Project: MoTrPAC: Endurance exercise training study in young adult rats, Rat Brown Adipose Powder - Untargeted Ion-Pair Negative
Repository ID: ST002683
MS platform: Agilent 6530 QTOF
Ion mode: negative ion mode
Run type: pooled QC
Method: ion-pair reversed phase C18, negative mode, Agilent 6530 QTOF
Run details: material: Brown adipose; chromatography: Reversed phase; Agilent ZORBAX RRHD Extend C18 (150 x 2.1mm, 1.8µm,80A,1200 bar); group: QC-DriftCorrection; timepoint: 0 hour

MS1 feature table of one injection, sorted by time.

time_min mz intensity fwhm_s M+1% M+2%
10.60 504.943 4.9e3 11 - -
10.60 804.884 3.9e3 8 - -
10.60 1056.947 2.9e3 12 - -
10.60 549.951 2.9e3 10 - -
10.60 628.925 2.8e3 11 - -
10.60 697.923 2.7e3 9 - -
10.60 889.862 2.5e3 9 - -
10.60 1078.927 2.5e3 9 34 -
10.62 347.150 6.6e3 6 29 -
10.62 962.901 2.2e3 4 - -
10.63 792.945 7.3e3 5 19 -
10.63 1151.967 7.2e3 6 33 -
10.63 877.923 4.3e3 5 23 -
10.63 1173.948 4.0e3 5 - -
10.63 701.951 3.9e3 5 27 -
10.63 720.964 2.4e3 5 - -
10.63 1195.932 2.3e3 5 - -
10.65 1108.003 1.2e4 6 36 14
10.65 1086.021 1.1e4 5 31 -
10.65 1129.984 9.3e3 6 36 16
10.65 679.969 4.0e3 6 27 -
10.65 698.984 2.8e3 5 - -
10.65 1084.979 2.6e3 6 - -
10.65 1123.990 2.4e3 6 50 -
10.65 786.927 2.4e3 8 35 -
10.65 1145.963 2.3e3 6 - -
10.65 1106.958 2.2e3 5 - -
10.65 1062.996 2.2e3 5 33 -
10.67 793.099 8.0e3 6 36 -
10.67 878.077 3.5e3 5 31 -
10.67 963.056 2.4e3 4 - -
10.68 1193.132 3.6e3 5 42 -
10.70 832.098 3.9e3 8 29 -
10.72 882.118 2.5e3 5 32 -
10.73 495.102 1.2e4 7 44 -
10.73 1035.174 5.2e3 8 50 -
10.73 593.020 3.8e3 7 - -
10.73 828.113 3.4e3 6 49 -
10.73 904.107 2.6e3 8 32 -
10.75 976.086 5.6e3 8 39 -
10.75 1061.064 3.1e3 8 33 -
10.76 621.038 6.1e3 9 26 -
10.76 885.091 2.9e3 8 49 -
10.78 627.123 2.2e3 5 - -
10.81 146.966 9.2e3 9 - -
10.81 782.134 7.5e3 8 25 -
10.81 638.031 6.8e3 8 - -
10.81 326.194 2.8e3 11 - -
10.86 417.120 2.9e3 7 - -
10.86 697.926 2.2e3 10 - -
10.88 634.930 5.4e3 9 - -
10.88 719.909 3.6e3 8 - -
10.88 776.110 3.6e3 7 - -
10.88 755.078 3.5e3 6 19 -
10.90 1100.912 3.6e3 7 25 -
10.91 624.906 4.0e3 22 - -
10.91 1094.897 3.3e3 13 28 -
10.91 590.943 2.9e3 8 - -
10.93 621.924 6.2e3 9 - -
10.93 1057.950 5.8e3 14 - -
10.93 628.913 3.7e3 22 - -
10.95 1072.914 7.4e3 11 31 14
10.95 1042.950 5.1e3 7 21 -
10.95 989.957 3.4e3 16 - -
10.95 1043.454 2.2e3 7 - -
10.96 1068.904 9.7e3 9 36 50
10.96 885.112 8.2e3 6 52 19
10.96 561.909 5.2e3 13 23 51
10.96 771.948 4.8e3 6 - -
10.96 1028.003 3.4e3 9 - -
10.96 789.452 2.9e3 7 - -
10.96 587.979 2.8e3 12 - -
10.96 1028.985 2.4e3 12 - -
10.96 524.962 2.2e3 7 - -
10.98 652.047 1.2e4 6 21 9
10.98 521.007 6.3e3 10 - -
10.98 1159.040 3.3e3 6 33 -
10.98 1058.951 2.3e3 14 30 -
10.98 697.155 2.3e3 11 - -
10.98 1023.980 2.3e3 7 - -
10.98 532.446 2.2e3 10 36 -
11.00 835.041 5.5e3 6 24 -
11.00 1035.469 2.6e3 9 - -
11.00 1063.904 2.4e3 12 - -
11.01 739.203 4.6e3 16 34 12
11.01 625.940 2.9e3 18 27 -
11.01 1045.957 2.8e3 13 26 -
11.03 590.932 6.6e3 11 25 -
11.03 618.923 3.1e3 11 - -
11.03 1090.886 2.6e3 14 - -
11.03 576.911 2.2e3 9 40 -
11.05 621.900 9.9e3 10 21 -
11.05 1087.878 7.1e3 8 32 -
11.05 549.953 3.7e3 18 21 -
11.05 748.113 2.9e3 6 29 -
11.06 1078.929 8.2e3 10 29 17
11.06 1100.910 5.2e3 7 24 -
11.06 1109.859 3.0e3 7 42 -
11.08 1115.990 5.3e3 5 - -
11.08 462.191 5.2e3 12 - -
11.08 1122.893 3.2e3 7 - -
11.08 955.975 3.0e3 4 - -
11.10 643.879 3.4e3 11 30 -
11.10 824.180 2.3e3 14 - -
11.11 634.930 6.7e3 14 20 -
11.11 697.925 3.2e3 9 - -
11.11 613.951 2.7e3 15 42 -
11.13 719.907 6.3e3 13 18 -
11.13 772.179 2.5e3 5 32 -
11.15 146.966 1.1e4 13 - -
11.15 804.885 3.6e3 13 - -
11.15 974.839 2.2e3 10 21 -
11.16 889.864 3.0e3 12 - -
11.18 749.924 6.2e3 10 47 17
11.20 187.007 4.2e3 4 - -
11.21 115.921 7.7e3 12 - -
11.21 100.934 7.5e3 9 - -
11.21 131.945 6.5e3 9 - -
11.21 116.928 4.1e3 13 16 -
11.21 792.175 3.5e3 7 - -
11.21 401.899 3.3e3 10 - -
11.21 459.193 2.7e3 6 19 -
11.21 379.296 2.3e3 6 27 -
11.21 656.832 2.2e3 12 - -
11.23 800.144 1.0e4 6 26 9
11.23 63.993 6.4e3 9 - -
11.23 194.989 5.2e3 7 - -
11.23 161.914 4.7e3 11 - -
11.23 590.963 3.9e3 4 - -
11.23 241.010 3.4e3 6 - -
11.23 945.133 3.4e3 6 50 -
11.23 571.854 3.0e3 8 - -
11.25 951.133 5.7e3 6 64 29
11.25 395.149 5.1e3 11 - -
11.25 1042.221 3.8e3 6 46 25
11.25 62.988 3.7e3 10 - -
11.25 486.876 3.6e3 10 - -
11.25 99.926 3.3e3 6 - -
11.25 128.950 2.5e3 9 - -
11.25 112.986 2.3e3 9 - -
11.26 1146.069 5.9e3 10 64 29
11.26 126.989 3.5e3 12 - -
11.28 1159.103 6.3e3 8 42 24
11.28 561.540 5.0e3 7 41 -
11.28 226.995 4.8e3 6 - -
11.28 125.984 2.5e3 7 - -
11.30 1097.632 7.2e3 5 83 -
11.31 1093.661 1.0e4 5 45 -
11.31 1108.622 2.9e3 7 164 -
11.31 1131.102 2.5e3 7 45 38
11.31 207.011 2.4e3 6 - -
11.33 546.075 6.1e3 7 40 -
11.33 1104.148 5.4e3 5 79 -
11.33 1115.642 2.4e3 5 39 -
11.35 59.014 1.1e4 7 - -
11.36 940.623 8.1e3 4 57 -
11.36 1014.152 5.7e3 6 43 25
11.36 951.613 2.9e3 5 73 -
11.38 1182.634 7.0e3 5 83 -
11.38 1171.643 6.0e3 5 87 -
11.38 999.319 5.6e3 8 60 18
11.38 382.550 5.3e3 5 33 -
11.38 867.045 3.0e3 7 31 -
11.38 889.029 2.6e3 7 40 -
11.38 886.061 2.4e3 8 32 -
11.38 814.090 2.2e3 6 - -
11.40 852.141 7.7e3 6 45 15
11.40 1193.626 4.2e3 5 100 -
11.40 798.093 2.6e3 5 - -
11.43 1064.998 5.8e3 6 26 19
11.45 1149.977 4.1e3 5 29 -
11.45 415.210 2.7e3 5 - -
11.46 339.301 3.2e3 7 22 -
11.48 402.297 6.3e3 7 27 -
11.48 399.321 6.2e3 7 24 -
11.48 549.168 2.7e3 5 - -
11.48 866.122 2.3e3 6 44 35
11.50 852.091 8.3e3 7 - -
11.50 937.057 8.1e3 5 29 14
11.50 915.077 6.7e3 6 35 -
11.50 1022.037 4.8e3 6 30 19
11.50 1107.014 3.1e3 7 37 28
11.50 432.180 2.8e3 5 - -
11.50 1191.991 2.4e3 6 - -
11.50 1041.329 2.2e3 5 63 -
11.53 366.265 1.1e4 6 22 -
11.53 1055.347 4.0e3 5 49 -
11.53 712.122 2.2e3 8 - -
11.55 369.239 3.0e3 5 - -
11.56 637.289 2.4e3 5 38 -
11.58 818.012 5.6e3 7 53 -
11.58 866.158 4.5e3 9 35 22
11.60 719.907 2.3e3 27 - -
11.65 343.260 2.7e3 5 - -
11.66 1144.169 5.6e3 7 38 19
11.66 560.591 3.4e3 6 44 -
11.66 1166.152 2.8e3 7 50 24
11.68 212.980 1.1e4 5 - -
11.68 477.184 6.1e3 5 - -
11.68 168.990 5.5e3 5 - -
11.73 784.150 9.2e3 6 35 14
11.75 357.312 3.0e3 9 35 -
11.78 201.023 1.1e4 5 - -
11.78 316.921 6.9e3 41 - -
11.78 756.184 3.3e3 6 40 -
11.80 725.118 6.1e3 8 70 -
11.80 485.335 2.3e3 10 - -
11.83 822.135 5.3e3 5 29 -
11.83 259.002 3.3e3 12 - -
11.85 339.302 1.1e4 8 30 -
11.93 244.987 4.2e3 10 - -
11.93 180.990 3.0e3 10 - -
11.96 343.260 5.0e3 9 21 -
11.98 741.810 6.2e3 28 - -
12.00 826.787 6.0e3 27 - -
12.03 486.877 8.2e3 33 - -
12.03 911.765 5.3e3 27 - -
12.03 1081.721 3.7e3 18 - -
12.03 357.312 3.6e3 6 - -
12.03 880.177 2.6e3 6 27 -
12.05 1166.699 2.9e3 19 - -
12.06 571.854 8.2e3 33 - -
12.06 996.742 3.6e3 30 - -
12.08 656.832 7.3e3 30 - -
12.10 432.272 7.4e3 9 28 -
12.11 141.017 4.0e3 7 - -
12.11 143.992 3.1e3 18 - -
12.11 305.023 2.4e3 6 - -
12.11 1160.680 2.3e3 6 - -
12.13 381.011 6.6e3 10 - -
12.13 650.815 5.8e3 24 - -
12.13 545.018 2.4e3 8 - -
12.15 463.018 3.6e3 22 26 -
12.15 301.981 3.5e3 12 - -
12.15 468.961 2.3e3 7 - -
12.15 459.972 2.2e3 9 - -
12.16 299.007 6.7e3 11 - -
12.16 858.133 5.5e3 6 33 16
12.16 383.985 4.9e3 9 - -
12.16 374.994 4.7e3 6 - -
12.16 480.860 4.6e3 33 - -
12.16 465.989 3.4e3 9 - -
12.16 377.969 3.4e3 6 - -
12.16 937.094 3.0e3 4 - -
12.16 474.843 2.9e3 7 - -
12.16 814.754 2.8e3 15 - -
12.18 219.978 7.9e3 15 - -
12.18 222.953 6.1e3 10 - -
12.18 644.799 3.5e3 14 - -
12.18 457.001 3.3e3 5 - -
12.18 559.821 2.8e3 10 - -
12.21 984.706 2.8e3 18 - -
12.23 395.882 6.8e3 20 - -
12.23 565.838 6.0e3 23 - -
12.23 119.036 2.4e3 11 - -
12.25 310.905 5.0e3 21 - -
12.26 389.242 5.3e3 9 18 -
12.28 848.149 3.0e3 6 - -
12.30 427.355 2.3e3 8 32 -
12.31 430.329 4.6e3 6 31 -
12.31 386.230 2.7e3 6 - -
12.33 242.177 2.5e3 4 - -
12.33 276.993 2.2e3 12 - -
12.34 820.770 3.8e3 24 - -
12.36 210.150 6.4e3 7 - -
12.36 990.725 3.1e3 16 - -
12.36 408.058 3.0e3 7 - -
12.38 735.792 4.8e3 23 - -
12.38 343.259 2.6e3 6 - -
12.39 905.747 3.8e3 58 - -
12.46 872.147 4.2e3 6 31 -
12.46 1009.103 2.9e3 8 34 -
12.46 1094.082 2.8e3 6 - -
12.46 833.131 2.4e3 6 - -
12.46 481.015 2.2e3 28 - -
12.48 414.261 9.7e3 6 37 -
12.48 924.125 3.5e3 6 - -
12.48 748.155 2.4e3 5 - -
12.49 309.001 2.3e3 14 - -
12.58 513.022 2.6e3 19 - -
12.59 1075.702 2.8e3 32 - -
12.59 294.985 2.8e3 6 - -
12.61 455.020 2.4e3 7 - -
12.63 405.016 2.6e3 44 - -
12.63 447.023 2.3e3 26 - -
12.63 419.020 2.2e3 19 - -
12.64 599.261 4.5e3 7 29 -
12.64 510.253 3.6e3 5 - -
12.64 760.478 3.4e3 6 37 -
12.64 682.223 2.9e3 5 32 -
12.64 373.012 2.7e3 43 - -
12.64 509.037 2.3e3 10 - -
12.64 543.029 2.2e3 11 - -
12.66 597.246 5.5e3 6 32 -
12.68 454.051 3.4e3 5 - -
12.68 484.376 3.0e3 6 - -
12.68 417.018 2.3e3 12 - -
12.69 563.025 2.4e3 5 - -
12.69 431.028 2.4e3 5 - -
12.71 519.033 2.4e3 6 - -
12.73 525.283 2.7e3 4 - -
12.74 565.036 3.0e3 9 - -
12.76 475.023 2.5e3 28 - -
12.78 465.024 2.8e3 25 - -
12.78 579.031 2.6e3 25 - -
12.78 477.028 2.2e3 25 - -
12.78 1160.679 2.2e3 35 - -
12.79 437.021 3.0e3 48 - -
12.81 545.028 2.8e3 27 - -
12.81 553.034 2.6e3 21 - -
12.81 557.035 2.5e3 23 - -
12.83 499.025 2.9e3 8 43 -
12.83 449.025 2.5e3 7 - -
12.83 409.008 2.3e3 18 - -
12.83 655.047 2.2e3 7 - -
12.84 886.162 3.0e3 7 32 -
12.84 449.019 3.0e3 39 - -
12.84 631.027 2.9e3 14 - -
12.84 391.007 2.4e3 64 - -
12.84 431.289 2.3e3 7 - -
12.84 427.020 2.2e3 19 - -
12.86 864.182 1.1e4 6 36 17
12.86 595.029 2.9e3 25 - -
12.86 461.018 2.6e3 25 - -
12.86 555.033 2.5e3 21 - -
12.86 503.022 2.4e3 9 - -
12.88 469.028 3.7e3 26 - -
12.88 497.025 3.3e3 20 - -
12.88 601.032 3.0e3 12 - -
12.88 559.036 3.0e3 22 - -
12.88 587.037 2.3e3 23 - -
12.89 547.026 3.4e3 12 - -
12.89 633.045 2.5e3 4 - -
12.89 541.035 2.2e3 25 - -
12.91 400.244 3.7e3 4 - -
12.93 515.027 2.7e3 29 - -
12.94 358.998 2.2e3 13 - -
12.96 605.039 2.9e3 13 - -
12.98 479.020 2.8e3 6 - -
12.98 735.039 2.7e3 17 - -
12.98 637.037 2.6e3 24 - -
12.98 415.008 2.3e3 8 - -
12.99 481.022 2.8e3 43 - -
12.99 631.032 2.7e3 11 - -
12.99 451.023 2.6e3 27 - -
13.01 558.329 6.1e3 5 35 -
13.01 428.277 4.7e3 6 - -
13.01 677.029 3.5e3 15 - -
13.01 533.032 3.4e3 23 52 -
13.01 493.025 2.9e3 24 - -
13.01 573.032 2.8e3 23 - -
13.01 521.028 2.6e3 28 - -
13.01 440.225 2.4e3 6 - -
13.01 683.031 2.2e3 9 - -
13.03 455.015 4.2e3 42 - -
13.03 499.018 3.5e3 34 - -
13.03 483.022 3.4e3 19 - -
13.03 423.011 3.0e3 48 - -
13.03 938.140 2.5e3 6 - -
13.03 503.021 2.5e3 5 - -
13.03 733.033 2.5e3 11 - -
13.03 457.020 2.3e3 19 - -
13.04 753.037 2.8e3 16 - -
13.06 515.030 3.2e3 5 - -
13.06 441.009 2.9e3 15 - -
13.06 507.028 2.8e3 48 - -
13.06 495.026 2.8e3 50 - -
13.06 408.997 2.5e3 13 - -
13.06 801.038 2.3e3 12 - -
13.06 376.990 2.1e3 9 - -
13.08 695.025 3.6e3 19 - -
13.08 541.032 3.3e3 10 - -
13.08 467.018 2.8e3 5 - -
13.09 143.108 6.4e3 4 - -
13.09 547.034 4.1e3 25 - -
13.09 603.039 3.0e3 30 - -
13.09 227.129 2.7e3 7 - -
13.09 343.260 2.6e3 6 - -
13.09 489.023 2.4e3 27 - -
13.09 435.009 2.4e3 22 - -
13.11 487.020 4.1e3 47 - -
13.11 496.275 3.8e3 6 - -
13.11 633.034 3.6e3 14 - -
13.11 483.017 3.5e3 13 - -
13.11 545.032 3.5e3 17 - -
13.11 401.339 3.3e3 6 - -
13.11 465.017 3.2e3 38 - -
13.11 513.026 3.1e3 35 - -
13.11 683.040 2.8e3 25 56 -
13.13 251.096 9.1e3 5 - -
13.13 385.272 5.3e3 7 21 -
13.13 551.026 4.7e3 47 - -
13.13 473.011 4.1e3 53 - -
13.13 555.022 3.9e3 21 - -
13.13 611.038 3.4e3 7 - -
13.13 793.045 2.6e3 8 - -
13.13 332.183 2.3e3 4 - -
13.14 563.033 4.4e3 14 - -
13.14 565.031 4.3e3 30 - -
13.14 587.028 4.2e3 18 - -
